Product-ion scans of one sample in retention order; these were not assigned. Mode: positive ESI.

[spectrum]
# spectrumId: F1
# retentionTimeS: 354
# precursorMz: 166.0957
# Ion m/z | Intensity (%)
81.042 | 12
84.960 | 11
102.972 | 11
120.979 | 3
121.075 | 4
124.088 | 100
125.086 | 16
125.987 | 9
136.048 | 6
139.094 | 6
143.996 | 15
148.087 | 10
153.015 | 8
166.094 | 38

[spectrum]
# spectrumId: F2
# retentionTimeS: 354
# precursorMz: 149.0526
# Ion m/z | Intensity (%)
105.033 | 100
116.969 | 17
121.075 | 22
133.077 | 17

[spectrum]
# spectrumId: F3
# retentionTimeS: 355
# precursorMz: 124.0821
# Ion m/z | Intensity (%)
84.058 | 100
113.963 | 53

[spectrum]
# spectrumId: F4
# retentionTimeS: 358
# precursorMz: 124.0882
# Ion m/z | Intensity (%)
83.058 | 4
84.043 | 7
84.963 | 5
95.050 | 5
96.048 | 4
100.024 | 5
108.057 | 3
124.087 | 100

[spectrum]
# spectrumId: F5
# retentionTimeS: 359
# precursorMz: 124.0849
# Ion m/z | Intensity (%)
83.060 | 5
107.060 | 3
112.037 | 3
124.087 | 100

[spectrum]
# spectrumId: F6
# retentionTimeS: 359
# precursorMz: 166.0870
# Ion m/z | Intensity (%)
81.043 | 10
84.960 | 43
98.071 | 9
102.971 | 16
120.981 | 8
123.087 | 10
124.055 | 8
124.088 | 100
125.072 | 9
125.112 | 7
125.983 | 9
137.071 | 10
143.034 | 10
143.996 | 16
150.068 | 8

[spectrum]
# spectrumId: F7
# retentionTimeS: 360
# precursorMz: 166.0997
# Ion m/z | Intensity (%)
83.056 | 3
84.959 | 11
85.040 | 5
95.062 | 4
102.968 | 4
103.972 | 3
108.007 | 4
108.080 | 5
124.086 | 39
125.084 | 16
125.984 | 2
143.998 | 8
148.085 | 4
166.098 | 100

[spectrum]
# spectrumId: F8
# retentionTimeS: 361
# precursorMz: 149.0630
# Ion m/z | Intensity (%)
105.033 | 20
106.043 | 8
114.095 | 7
118.906 | 3
121.032 | 7
149.060 | 100

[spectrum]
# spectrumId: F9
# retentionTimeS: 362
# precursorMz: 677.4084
# Ion m/z | Intensity (%)
136.037 | 10
172.195 | 13
190.912 | 9
199.073 | 11
226.955 | 9
274.979 | 7
337.109 | 35
338.124 | 7
359.204 | 9
365.137 | 72
366.139 | 31
375.146 | 7
496.999 | 7
536.537 | 19
538.513 | 29
539.531 | 10
568.896 | 8
571.489 | 13
631.394 | 30
632.383 | 12
654.419 | 10
677.412 | 100

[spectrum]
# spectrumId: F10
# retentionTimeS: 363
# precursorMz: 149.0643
# Ion m/z | Intensity (%)
95.047 | 18
105.033 | 100

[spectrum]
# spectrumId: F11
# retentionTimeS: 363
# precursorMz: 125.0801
# Ion m/z | Intensity (%)
81.071 | 15
84.961 | 30
102.972 | 15
116.975 | 15
125.084 | 100

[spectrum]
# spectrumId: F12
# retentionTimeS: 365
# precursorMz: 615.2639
# Ion m/z | Intensity (%)
162.113 | 7
167.989 | 7
179.000 | 6
192.021 | 5
201.978 | 7
204.976 | 5
212.916 | 11
226.908 | 6
246.924 | 12
247.940 | 6
303.141 | 6
336.731 | 5
336.978 | 7
337.105 | 100
338.108 | 23
406.000 | 7
411.987 | 7
436.864 | 7
521.199 | 6
531.377 | 6
535.125 | 7
576.887 | 5

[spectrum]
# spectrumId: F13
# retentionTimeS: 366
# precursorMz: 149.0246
# Ion m/z | Intensity (%)
95.049 | 10
105.034 | 100
122.029 | 13
124.966 | 14
149.022 | 57

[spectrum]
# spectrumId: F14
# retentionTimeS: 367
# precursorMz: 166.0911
# Ion m/z | Intensity (%)
84.960 | 27
124.043 | 6
124.087 | 100
125.035 | 4
125.068 | 6
125.089 | 5
125.985 | 6
138.101 | 6
143.997 | 23
149.084 | 4

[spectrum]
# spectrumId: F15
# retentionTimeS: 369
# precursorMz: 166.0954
# Ion m/z | Intensity (%)
84.959 | 43
102.973 | 4
107.059 | 6
108.062 | 8
121.069 | 8
124.086 | 77
125.078 | 13
125.987 | 12
126.074 | 6
144.000 | 4
150.052 | 5
162.009 | 10
166.099 | 100

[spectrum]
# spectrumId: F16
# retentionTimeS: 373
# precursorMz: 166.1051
# Ion m/z | Intensity (%)
105.036 | 11
107.065 | 11
124.087 | 100
125.066 | 11
125.085 | 13
136.097 | 11
143.995 | 5
154.189 | 9
161.981 | 6
162.007 | 5

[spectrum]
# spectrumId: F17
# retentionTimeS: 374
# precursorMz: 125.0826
# Ion m/z | Intensity (%)
83.059 | 16
84.962 | 38
113.966 | 8
120.980 | 10
125.084 | 100

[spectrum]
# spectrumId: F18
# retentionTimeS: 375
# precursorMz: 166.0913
# Ion m/z | Intensity (%)
84.047 | 9
84.962 | 29
102.969 | 8
107.058 | 10
124.087 | 100
125.072 | 9
125.988 | 6
132.025 | 10
162.006 | 8

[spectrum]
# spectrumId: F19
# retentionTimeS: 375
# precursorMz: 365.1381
# Ion m/z | Intensity (%)
149.022 | 4
154.003 | 4
163.015 | 6
188.917 | 4
230.026 | 4
260.111 | 5
295.069 | 6
304.209 | 5
318.004 | 4
319.180 | 4
325.253 | 4
328.277 | 4
328.387 | 7
328.913 | 4
349.300 | 5
365.135 | 100

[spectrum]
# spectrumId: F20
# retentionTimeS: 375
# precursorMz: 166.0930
# Ion m/z | Intensity (%)
84.959 | 26
97.991 | 9
102.971 | 8
108.068 | 7
124.086 | 100
125.071 | 18
130.996 | 7
136.043 | 6
138.067 | 9
139.053 | 6
143.992 | 8
162.007 | 8

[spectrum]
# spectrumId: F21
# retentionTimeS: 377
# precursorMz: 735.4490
# Ion m/z | Intensity (%)
117.089 | 4
135.004 | 5
145.100 | 6
210.089 | 8
216.925 | 6
256.956 | 5
277.105 | 5
380.251 | 5
401.670 | 6
464.865 | 5
512.925 | 9
598.004 | 5
631.300 | 4
632.398 | 5
672.978 | 5
675.499 | 4
689.451 | 18
690.968 | 5
700.299 | 6
731.848 | 5
732.488 | 11
735.453 | 100

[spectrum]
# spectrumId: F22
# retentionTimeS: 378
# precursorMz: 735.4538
# Ion m/z | Intensity (%)
117.079 | 7
121.030 | 6
122.974 | 7
140.070 | 9
183.060 | 8
184.074 | 24
275.894 | 9
334.997 | 7
338.102 | 7
435.191 | 8
435.965 | 10
634.275 | 6
643.455 | 9
689.431 | 8
689.469 | 14
691.922 | 8
706.636 | 7
716.531 | 7
729.642 | 6
731.542 | 8
732.536 | 9
735.453 | 100

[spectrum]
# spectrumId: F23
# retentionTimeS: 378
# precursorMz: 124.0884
# Ion m/z | Intensity (%)
80.052 | 2
83.060 | 4
84.044 | 8
108.955 | 2
124.087 | 100

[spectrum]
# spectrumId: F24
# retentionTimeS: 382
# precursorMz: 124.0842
# Ion m/z | Intensity (%)
98.103 | 1
99.949 | 2
109.034 | 2
124.086 | 100

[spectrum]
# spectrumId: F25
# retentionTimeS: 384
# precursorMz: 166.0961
# Ion m/z | Intensity (%)
80.950 | 4
84.960 | 16
102.958 | 7
123.055 | 7
124.064 | 9
124.086 | 98
125.070 | 6
125.087 | 8
125.990 | 5
126.076 | 5
148.086 | 7
150.069 | 14
166.096 | 100

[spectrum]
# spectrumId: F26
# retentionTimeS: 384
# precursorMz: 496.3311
# Ion m/z | Intensity (%)
99.989 | 5
105.034 | 8
117.059 | 4
186.127 | 8
203.130 | 6
244.166 | 5
252.890 | 4
255.157 | 9
302.182 | 4
302.212 | 6
303.158 | 5
313.274 | 12
337.111 | 5
343.225 | 5
393.218 | 4
394.256 | 7
397.945 | 5
399.252 | 5
413.306 | 4
493.316 | 5
493.830 | 5
496.329 | 100

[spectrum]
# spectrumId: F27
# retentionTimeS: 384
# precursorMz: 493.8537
# Ion m/z | Intensity (%)
107.073 | 89
117.082 | 68
127.094 | 62
175.130 | 65
181.091 | 100
186.132 | 95
192.978 | 78
208.080 | 73
214.159 | 62
215.142 | 70
227.034 | 68
228.133 | 70
233.177 | 62
238.015 | 62
293.872 | 70
307.106 | 59
311.259 | 65
365.121 | 65
423.909 | 65
428.922 | 65
439.844 | 62
486.299 | 68

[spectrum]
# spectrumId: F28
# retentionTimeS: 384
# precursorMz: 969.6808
# Ion m/z | Intensity (%)
150.996 | 6
177.145 | 5
184.069 | 5
189.125 | 6
254.082 | 6
255.922 | 5
286.990 | 6
289.095 | 5
310.144 | 5
337.106 | 11
347.868 | 5
445.295 | 9
599.314 | 6
600.271 | 7
786.847 | 5
804.485 | 6
843.495 | 5
847.929 | 7
866.021 | 6
868.837 | 6
961.829 | 6
969.675 | 100

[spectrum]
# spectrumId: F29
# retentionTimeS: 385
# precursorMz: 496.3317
# Ion m/z | Intensity (%)
99.081 | 9
100.037 | 7
115.961 | 5
117.087 | 8
175.130 | 6
186.127 | 18
215.027 | 5
226.952 | 8
265.024 | 7
283.095 | 5
311.310 | 7
313.153 | 6
313.276 | 16
319.217 | 6
326.268 | 5
352.017 | 8
365.142 | 5
441.290 | 6
453.014 | 5
457.987 | 6
494.367 | 6
496.329 | 100

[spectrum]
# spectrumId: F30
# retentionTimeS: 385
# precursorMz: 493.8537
# Ion m/z | Intensity (%)
81.028 | 100
117.090 | 72
133.085 | 58
146.114 | 89
147.010 | 94
158.968 | 67
175.137 | 81
215.147 | 64
244.257 | 72
269.126 | 67
288.924 | 67
333.132 | 97
337.099 | 75
341.315 | 81
354.241 | 81
376.179 | 64
385.250 | 72
389.249 | 72
392.672 | 75
432.030 | 83
453.503 | 64
467.311 | 67

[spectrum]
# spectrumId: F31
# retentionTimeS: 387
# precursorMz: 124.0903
# Ion m/z | Intensity (%)
83.059 | 2
84.962 | 1
124.087 | 100

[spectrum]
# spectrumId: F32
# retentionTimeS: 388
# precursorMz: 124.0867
# Ion m/z | Intensity (%)
107.059 | 1
124.086 | 100

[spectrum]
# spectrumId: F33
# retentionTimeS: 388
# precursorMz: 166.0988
# Ion m/z | Intensity (%)
84.959 | 8
102.971 | 4
103.001 | 4
124.087 | 66
125.082 | 15
125.984 | 7
150.069 | 5
162.011 | 12
166.099 | 100

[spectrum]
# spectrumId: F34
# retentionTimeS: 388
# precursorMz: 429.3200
# Ion m/z | Intensity (%)
107.055 | 6
161.010 | 6
166.095 | 7
169.038 | 8
173.055 | 8
203.059 | 6
215.131 | 5
226.954 | 7
244.951 | 5
317.977 | 5
322.986 | 7
344.964 | 5
351.059 | 8
368.055 | 5
368.217 | 6
384.848 | 8
387.185 | 6
413.849 | 7
427.101 | 15
427.206 | 6
427.313 | 19
429.318 | 100

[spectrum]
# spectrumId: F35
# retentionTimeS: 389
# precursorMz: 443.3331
# Ion m/z | Intensity (%)
82.894 | 5
149.000 | 7
149.059 | 5
228.132 | 10
250.996 | 9
264.940 | 6
274.910 | 6
293.118 | 6
307.272 | 5
315.193 | 6
327.048 | 4
333.943 | 7
351.272 | 5
363.265 | 4
385.248 | 5
389.078 | 6
398.036 | 5
403.185 | 6
407.197 | 6
443.328 | 100

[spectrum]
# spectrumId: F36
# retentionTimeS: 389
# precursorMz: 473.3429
# Ion m/z | Intensity (%)
80.945 | 6
99.042 | 8
105.033 | 7
147.111 | 7
170.118 | 9
231.054 | 5
251.048 | 9
262.044 | 8
268.968 | 12
277.142 | 7
283.192 | 5
295.115 | 6
303.024 | 8
308.109 | 8
315.083 | 12
346.922 | 8
405.199 | 9
422.260 | 6
436.237 | 6
451.363 | 9
470.199 | 9
473.342 | 100

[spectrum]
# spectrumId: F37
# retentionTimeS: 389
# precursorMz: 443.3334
# Ion m/z | Intensity (%)
87.047 | 5
101.072 | 6
122.054 | 9
151.151 | 6
177.011 | 6
225.024 | 5
255.161 | 5
264.933 | 4
275.053 | 6
285.029 | 6
294.963 | 4
333.113 | 4
337.871 | 5
345.894 | 5
371.348 | 5
387.293 | 5
397.009 | 5
399.925 | 5
412.844 | 5
436.903 | 7
441.315 | 5
443.336 | 100

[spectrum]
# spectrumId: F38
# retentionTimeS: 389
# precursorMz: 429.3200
# Ion m/z | Intensity (%)
111.072 | 9
121.035 | 8
124.082 | 6
173.141 | 6
226.919 | 7
233.083 | 7
236.992 | 7
253.933 | 6
280.953 | 6
283.145 | 5
286.040 | 7
313.275 | 7
352.259 | 7
357.168 | 5
373.031 | 6
422.978 | 4
427.286 | 8
429.323 | 100

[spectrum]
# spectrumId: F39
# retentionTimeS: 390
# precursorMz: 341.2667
# Ion m/z | Intensity (%)
145.011 | 5
163.074 | 19
164.079 | 6
169.123 | 5
187.150 | 7
205.097 | 5
244.052 | 6
253.122 | 6
259.044 | 5
314.011 | 8
339.065 | 5
339.102 | 23
341.265 | 100

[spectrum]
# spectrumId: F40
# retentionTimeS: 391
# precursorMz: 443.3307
# Ion m/z | Intensity (%)
120.983 | 5
139.073 | 5
167.976 | 6
217.072 | 4
229.079 | 5
244.120 | 4
271.084 | 5
271.873 | 4
272.870 | 7
277.132 | 5
280.947 | 6
303.206 | 4
328.858 | 4
337.101 | 4
340.832 | 4
359.181 | 4
426.322 | 6
438.228 | 4
441.324 | 6
443.334 | 100

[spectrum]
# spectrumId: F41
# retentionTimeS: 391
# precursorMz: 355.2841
# Ion m/z | Intensity (%)
90.978 | 52
98.979 | 55
137.013 | 70
149.134 | 91
151.066 | 61
152.078 | 82
162.017 | 70
177.164 | 76
185.136 | 85
195.085 | 64
267.048 | 61
271.132 | 70
281.040 | 55
288.931 | 100
313.288 | 94
331.022 | 91
331.079 | 73

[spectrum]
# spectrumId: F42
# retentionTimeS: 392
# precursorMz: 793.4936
# Ion m/z | Intensity (%)
87.043 | 13
168.050 | 5
168.083 | 7
169.035 | 7
177.042 | 6
184.072 | 14
365.157 | 6
413.208 | 7
415.231 | 6
449.215 | 6
491.084 | 7
622.430 | 5
658.857 | 6
671.915 | 7
688.909 | 5
737.126 | 5
747.480 | 11
748.484 | 20
789.545 | 15
790.537 | 11
791.578 | 6
793.493 | 100

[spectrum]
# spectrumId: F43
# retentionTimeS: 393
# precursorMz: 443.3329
# Ion m/z | Intensity (%)
165.926 | 4
168.033 | 4
170.082 | 7
179.068 | 4
226.947 | 4
232.064 | 3
262.941 | 4
279.786 | 5
315.105 | 4
316.971 | 6
353.886 | 5
375.226 | 3
380.027 | 5
380.252 | 4
427.105 | 4
429.247 | 5
441.261 | 3
443.335 | 100

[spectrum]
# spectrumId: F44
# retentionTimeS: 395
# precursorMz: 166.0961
# Ion m/z | Intensity (%)
85.037 | 6
115.964 | 8
121.064 | 8
124.086 | 82
125.068 | 8
125.091 | 6
132.029 | 5
143.998 | 11
166.099 | 100

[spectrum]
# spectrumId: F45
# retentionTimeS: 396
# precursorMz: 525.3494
# Ion m/z | Intensity (%)
87.042 | 5
106.050 | 5
117.091 | 12
135.004 | 4
142.033 | 6
155.014 | 5
175.130 | 6
215.146 | 8
217.832 | 5
233.029 | 5
233.179 | 15
255.158 | 6
327.198 | 11
338.111 | 5
339.296 | 10
341.306 | 20
420.744 | 5
421.277 | 6
508.296 | 5
509.405 | 17
518.417 | 6
525.353 | 100

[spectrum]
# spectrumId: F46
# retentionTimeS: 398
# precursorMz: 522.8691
# Ion m/z | Intensity (%)
97.102 | 44
106.050 | 87
154.083 | 55
170.897 | 44
175.134 | 53
193.147 | 53
215.141 | 100
232.091 | 44
262.208 | 76
289.939 | 45
295.038 | 49
296.115 | 56
332.978 | 84
338.086 | 56
341.305 | 87
349.261 | 45
421.307 | 65
479.053 | 51
486.141 | 47
490.229 | 45
497.328 | 45
509.428 | 44

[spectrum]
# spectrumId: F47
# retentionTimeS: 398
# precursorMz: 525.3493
# Ion m/z | Intensity (%)
99.085 | 5
106.052 | 5
117.090 | 19
133.082 | 6
144.060 | 4
155.011 | 6
175.131 | 6
186.123 | 10
250.136 | 5
313.310 | 4
327.198 | 11
337.108 | 6
341.305 | 30
342.266 | 4
419.260 | 5
421.283 | 6
437.272 | 5
508.303 | 6
509.410 | 9
517.055 | 5
523.439 | 6
525.351 | 100

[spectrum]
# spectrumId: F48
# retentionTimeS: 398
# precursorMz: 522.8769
# Ion m/z | Intensity (%)
85.031 | 39
88.039 | 51
117.079 | 72
117.089 | 75
157.111 | 43
214.868 | 44
244.166 | 51
252.149 | 43
262.938 | 72
265.249 | 41
291.219 | 49
302.709 | 46
309.230 | 48
314.979 | 44
320.951 | 51
337.120 | 52
338.107 | 75
339.293 | 75
341.303 | 100
371.252 | 56
377.007 | 54
480.991 | 41

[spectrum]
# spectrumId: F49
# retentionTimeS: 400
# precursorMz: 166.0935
# Ion m/z | Intensity (%)
84.047 | 7
84.960 | 22
102.969 | 12
107.045 | 5
109.051 | 6
109.076 | 6
121.108 | 5
122.041 | 6
123.079 | 4
123.116 | 5
124.087 | 100
125.087 | 8
143.997 | 6
148.086 | 4
149.058 | 4
149.080 | 4
150.052 | 6
161.998 | 5

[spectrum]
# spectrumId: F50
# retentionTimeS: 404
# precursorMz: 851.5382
# Ion m/z | Intensity (%)
146.091 | 8
167.978 | 5
180.114 | 9
226.111 | 5
227.009 | 5
233.056 | 7
263.887 | 7
280.846 | 7
283.717 | 6
310.224 | 8
337.083 | 6
382.159 | 6
408.965 | 6
423.238 | 6
462.887 | 6
662.240 | 7
748.528 | 7
805.522 | 16
806.504 | 8
847.585 | 11
848.559 | 11
851.535 | 100

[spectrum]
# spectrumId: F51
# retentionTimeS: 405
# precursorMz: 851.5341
# Ion m/z | Intensity (%)
87.043 | 11
157.993 | 5
158.966 | 4
198.967 | 6
203.135 | 5
233.175 | 4
256.986 | 5
261.954 | 5
291.926 | 6
378.957 | 5
400.814 | 4
603.427 | 4
659.110 | 4
747.511 | 5
805.523 | 14
807.364 | 5
807.495 | 6
819.451 | 5
847.457 | 5
847.575 | 11
848.602 | 9
851.533 | 100

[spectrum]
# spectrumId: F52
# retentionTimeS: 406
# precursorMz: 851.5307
# Ion m/z | Intensity (%)
204.129 | 6
261.145 | 4
286.988 | 11
357.110 | 5
366.834 | 5
424.149 | 5
473.004 | 6
504.352 | 5
549.310 | 4
583.010 | 5
591.377 | 5
595.034 | 5
678.037 | 5
711.085 | 6
738.286 | 5
758.264 | 5
762.801 | 6
805.525 | 6
806.537 | 10
847.589 | 9
848.581 | 9
851.531 | 100

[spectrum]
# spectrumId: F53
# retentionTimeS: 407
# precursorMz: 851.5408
# Ion m/z | Intensity (%)
120.009 | 6
137.092 | 6
168.035 | 6
170.029 | 10
203.057 | 8
284.021 | 6
305.040 | 7
313.143 | 7
337.104 | 12
440.844 | 7
475.193 | 7
496.935 | 6
508.924 | 6
537.853 | 8
556.855 | 6
684.218 | 8
742.276 | 7
784.902 | 7
803.536 | 8
805.523 | 14
848.315 | 6
851.531 | 100

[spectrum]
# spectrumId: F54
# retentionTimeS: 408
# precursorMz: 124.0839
# Ion m/z | Intensity (%)
84.045 | 3
84.065 | 1
116.975 | 1
122.024 | 2
124.086 | 100

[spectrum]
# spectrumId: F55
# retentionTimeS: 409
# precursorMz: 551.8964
# Ion m/z | Intensity (%)
101.096 | 63
115.086 | 59
125.061 | 61
175.139 | 68
176.130 | 73
202.037 | 63
233.067 | 63
233.162 | 68
238.067 | 61
265.160 | 100
334.915 | 100
403.092 | 63
428.785 | 83
447.017 | 59
471.241 | 71
473.802 | 90
485.261 | 61
494.263 | 61
505.336 | 98
530.304 | 66
549.060 | 66
550.223 | 63

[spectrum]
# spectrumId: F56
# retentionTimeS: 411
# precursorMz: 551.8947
# Ion m/z | Intensity (%)
81.028 | 16
99.082 | 24
117.089 | 100
157.124 | 24
175.133 | 44
177.159 | 25
186.124 | 46
215.147 | 61
227.145 | 20
233.173 | 23
244.161 | 20
253.148 | 18
259.123 | 19
292.220 | 19
302.706 | 19
425.137 | 17
431.832 | 21
439.002 | 19
491.027 | 24
499.348 | 18
503.012 | 17
540.913 | 29

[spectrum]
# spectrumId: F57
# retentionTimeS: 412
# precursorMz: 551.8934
# Ion m/z | Intensity (%)
101.090 | 14
117.005 | 22
117.089 | 100
123.064 | 22
125.060 | 17
175.129 | 27
186.124 | 16
191.017 | 14
217.030 | 15
223.907 | 13
233.176 | 60
254.035 | 13
263.979 | 17
280.886 | 21
291.057 | 13
291.213 | 19
302.719 | 17
337.100 | 34
348.975 | 16
356.974 | 13
360.268 | 23
548.323 | 13

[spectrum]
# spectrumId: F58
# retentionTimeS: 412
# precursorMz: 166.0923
# Ion m/z | Intensity (%)
83.060 | 5
84.962 | 15
114.121 | 7
122.020 | 4
123.092 | 5
123.983 | 6
124.086 | 100
125.987 | 10
148.090 | 10
149.072 | 4
164.025 | 3

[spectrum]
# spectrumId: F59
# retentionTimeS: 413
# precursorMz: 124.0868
# Ion m/z | Intensity (%)
84.044 | 1
124.087 | 100

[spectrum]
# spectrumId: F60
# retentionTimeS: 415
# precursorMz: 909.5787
# Ion m/z | Intensity (%)
139.033 | 8
177.104 | 8
287.991 | 10
292.900 | 9
303.945 | 10
310.954 | 9
317.064 | 14
348.948 | 9
426.016 | 8
436.892 | 9
720.479 | 15
728.854 | 9
765.485 | 8
806.475 | 8
817.485 | 12
840.145 | 10
863.579 | 15
867.029 | 9
892.036 | 9
903.663 | 9
906.619 | 12
909.577 | 100

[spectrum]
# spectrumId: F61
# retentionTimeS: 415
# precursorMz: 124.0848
# Ion m/z | Intensity (%)
83.062 | 3
84.043 | 1
105.071 | 1
107.069 | 1
124.087 | 100

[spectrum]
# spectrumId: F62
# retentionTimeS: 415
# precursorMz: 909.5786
# Ion m/z | Intensity (%)
87.044 | 21
122.116 | 11
203.126 | 11
323.911 | 7
550.912 | 7
557.464 | 8
567.963 | 7
571.867 | 7
575.316 | 10
583.398 | 7
652.437 | 7
677.944 | 7
749.454 | 9
752.765 | 7
805.535 | 8
863.434 | 9
863.565 | 10
864.576 | 7
871.317 | 7
891.113 | 9
906.633 | 13
909.578 | 100

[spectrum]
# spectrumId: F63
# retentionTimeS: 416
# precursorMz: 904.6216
# Ion m/z | Intensity (%)
87.037 | 36
139.078 | 17
289.214 | 18
361.983 | 16
402.930 | 15
508.315 | 17
532.812 | 20
542.924 | 20
629.874 | 15
633.395 | 15
678.974 | 15
728.899 | 17
763.381 | 15
780.998 | 15
795.360 | 15
815.749 | 18
824.043 | 15
843.508 | 17
853.612 | 20
863.168 | 20
864.564 | 20
904.622 | 100

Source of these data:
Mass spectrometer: impact
This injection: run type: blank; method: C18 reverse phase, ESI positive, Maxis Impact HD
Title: Malawi Legume Study
Repository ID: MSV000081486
